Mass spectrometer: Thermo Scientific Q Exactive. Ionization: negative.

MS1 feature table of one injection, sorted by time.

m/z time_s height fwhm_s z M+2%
518.931 1050 2.6e5 4 - -
412.967 1050 2.3e5 7 - -
157.994 1050 2.1e5 13 - -
329.980 1050 2.0e5 7 - -
264.008 1050 1.8e5 5 - -
96.977 1050 1.6e5 3 - -
451.976 1050 1.6e5 3 - -
580.906 1050 1.6e5 5 - -
370.981 1050 1.5e5 3 - -
380.935 1050 1.4e5 8 - -
232.925 1050 1.4e5 3 - -
446.929 1050 1.2e5 2 - -
141.053 1050 1.1e5 7 - -
141.194 1050 9.4e4 3 - -
141.048 1050 9.2e4 3 - -
490.915 1050 8.9e4 5 - -
261.979 1050 8.7e4 15 - -
572.918 1050 7.6e4 4 - -
574.911 1050 7.3e4 5 - -
157.054 1050 6.9e4 6 - -
158.989 1051 3.4e5 10 - -
101.981 1051 3.0e5 3 - -
98.975 1051 2.4e5 3 - -
368.920 1051 2.1e5 6 - -
232.979 1051 2.0e5 4 - -
232.966 1051 2.0e5 8 - -
450.923 1051 1.8e5 6 - -
173.957 1051 1.3e5 5 - -
235.954 1051 1.3e5 2 - -
369.972 1051 1.1e5 5 - -
496.949 1051 1.0e5 5 - -
242.965 1051 9.2e4 2 - -
686.871 1051 8.4e4 2 - -
205.064 1051 8.3e4 5 - -
413.944 1051 8.0e4 4 - -
435.944 1051 7.6e4 4 - -
533.977 1051 6.3e4 4 - -
458.910 1052 4.0e5 6 - -
436.928 1052 2.7e5 6 - -
180.932 1052 2.7e5 23 - -
205.974 1052 2.4e5 9 - -
330.964 1052 2.3e5 6 - -
498.902 1052 1.6e5 5 - -
520.910 1052 1.1e5 2 - -
96.940 1052 9.5e4 3 - -
517.947 1052 8.3e4 3 - -
460.889 1052 7.4e4 4 - -
604.868 1052 6.5e4 3 - -
141.036 1052 3.9e5 6 - -
302.948 1052 3.4e5 7 - -
354.925 1052 2.1e5 8 - -
416.900 1052 1.8e5 7 - -
158.939 1052 1.8e5 3 - -
564.874 1052 1.5e5 4 - -
482.871 1052 1.3e5 5 - -
101.011 1052 1.2e5 13 - -
344.933 1052 1.2e5 5 - -
326.909 1052 1.2e5 6 - -
402.917 1052 8.5e4 10 - -
84.991 1052 8.3e4 15 - -
542.892 1052 8.1e4 3 - -
114.934 1052 7.8e4 7 - -
140.982 1052 7.0e4 4 - -
141.194 1052 6.9e4 5 - -
588.835 1052 6.6e4 6 - -
494.887 1052 6.2e4 6 - -
286.917 1053 2.3e5 9 - -
388.922 1053 1.7e5 6 - -
246.857 1053 1.7e5 11 - -
474.884 1053 9.7e4 3 - -
438.907 1053 9.3e4 5 - -
202.953 1053 8.3e4 11 - -
287.969 1053 7.9e4 2 - -
272.958 1053 7.8e4 3 - -
264.953 1053 6.2e4 4 - -
276.950 1053 6.0e4 17 - -
414.946 1053 5.7e4 3 - -
156.928 1053 5.3e4 6 - -
352.006 1053 5.1e4 17 - -
141.041 1053 1.4e5 7 - -
347.886 1053 1.1e5 7 - -
346.912 1053 1.0e5 8 - -
506.832 1053 8.9e4 3 - -
82.003 1053 6.7e4 6 - -
238.958 1053 6.7e4 6 - -
299.006 1053 6.6e4 4 - -
612.797 1053 6.2e4 3 - -
220.919 1053 6.0e4 4 - -
250.145 1053 5.0e4 2 - -
145.970 1053 4.8e4 3 - -
283.029 1053 4.4e4 16 - -
144.975 1054 3.7e5 20 - -
220.945 1054 3.6e5 11 - -
334.897 1054 3.4e5 9 - -
201.020 1054 2.1e5 20 - -
298.932 1054 1.8e5 22 - -
164.978 1054 1.3e5 12 - -
262.929 1054 8.8e4 7 - -
95.010 1054 8.1e4 6 - -
236.953 1054 7.4e4 3 - -
258.047 1054 7.3e4 7 - -
440.886 1054 7.1e4 3 - -
378.886 1054 6.6e4 7 - -
140.799 1054 6.3e4 3 - -
392.881 1054 6.2e4 6 - -
122.968 1054 5.6e4 2 - -
263.959 1054 4.7e4 6 - -
268.925 1054 4.1e5 8 - -
76.970 1054 3.1e5 6 - -
198.966 1054 2.0e5 11 - -
306.919 1054 1.9e5 11 - -
400.868 1054 1.9e5 11 - -
272.922 1054 1.7e5 10 - -
248.961 1054 1.7e5 9 - -
156.998 1054 1.5e5 19 - -
356.904 1054 1.1e5 6 - -
190.955 1054 5.0e4 7 - -
284.962 1054 4.5e4 5 - -
259.986 1054 4.0e4 7 - -
222.927 1054 4.0e4 4 - -
239.040 1054 3.8e4 3 - -
130.060 1055 8.7e4 5 - -
100.010 1056 3.4e5 14 - -
98.975 1056 2.8e5 9 - -
412.883 1056 6.5e4 7 - -
159.009 1056 6.3e4 19 - -
180.977 1056 6.2e4 16 - -
367.882 1056 4.7e4 4 - -
158.970 1056 4.4e4 4 - -
143.999 1056 4.3e4 3 - -
213.086 1056 4.2e4 8 - -
99.046 1056 4.0e4 7 - -
212.091 1056 3.6e4 4 - -
244.906 1056 1.1e5 9 - -
179.976 1056 1.1e5 19 - -
264.908 1056 1.0e5 14 - -
278.932 1056 9.8e4 10 - -
178.896 1056 5.8e4 12 - -
249.956 1056 3.8e4 9 - -
160.962 1056 3.5e4 10 - -
204.913 1057 1.2e5 12 - -
214.940 1057 7.4e4 23 - -
198.937 1057 6.5e4 13 - -
312.915 1057 5.9e4 9 - -
370.873 1057 4.8e4 5 - -
162.893 1057 3.8e4 9 - -
206.950 1057 1.9e5 12 - -
141.000 1057 8.7e4 6 - -
178.934 1057 8.5e4 13 - -
80.012 1057 6.8e4 19 - -
330.880 1057 6.2e4 13 - -
166.957 1057 3.8e4 11 - -
224.916 1058 1.6e5 16 - -
178.963 1058 8.5e4 24 - -
136.962 1058 7.7e4 31 - -
177.987 1058 5.1e4 10 - -
336.964 1058 3.8e4 2 - -
130.060 1058 8.6e4 4 - -
180.952 1058 7.5e4 7 - -
256.996 1058 7.3e4 15 - -
122.025 1058 5.0e4 69 - -
98.974 1059 1.4e5 9 - -
118.952 1059 1.2e5 24 - -
342.896 1059 5.3e4 26 - -
143.999 1059 4.5e4 11 - -
148.051 1059 3.7e4 5 - -
138.999 1059 3.5e4 16 - -
132.057 1060 3.9e4 5 - -
78.981 1060 7.0e4 5 - -
164.957 1060 4.0e4 13 - -
134.973 1061 3.2e5 25 - -
254.961 1061 1.0e5 16 - -
98.975 1061 1.8e5 7 - -
113.024 1061 7.1e4 12 - -
155.065 1061 6.7e4 11 - -
96.939 1062 2.4e5 7 - -
96.960 1062 1.8e5 12 - -
114.936 1062 5.5e4 37 - -
365.052 1062 6.8e4 54 - -
123.902 1062 5.6e4 21 - -
113.024 1064 5.2e4 6 - -
180.933 1064 3.6e4 8 - -
91.030 1065 5.9e4 5 - -
145.052 1065 3.6e4 3 - -
158.944 1067 6.3e4 24 - -
145.971 1067 4.7e4 23 - -
179.049 1067 4.3e4 20 - -
97.000 1067 2.6e5 11 - -
95.010 1067 1.2e5 11 - -
78.981 1067 8.7e4 11 - -
155.063 1067 5.6e4 22 - -
89.051 1067 3.6e4 28 - -
245.097 1069 3.7e4 32 - -
94.951 1070 1.2e5 17 - -
98.975 1070 1.1e5 8 - -
78.937 1070 8.1e4 11 - -
96.985 1071 6.8e4 21 - -
91.030 1073 4.5e4 16 - -
156.998 1074 1.6e5 8 - -
96.939 1075 2.7e5 8 - -
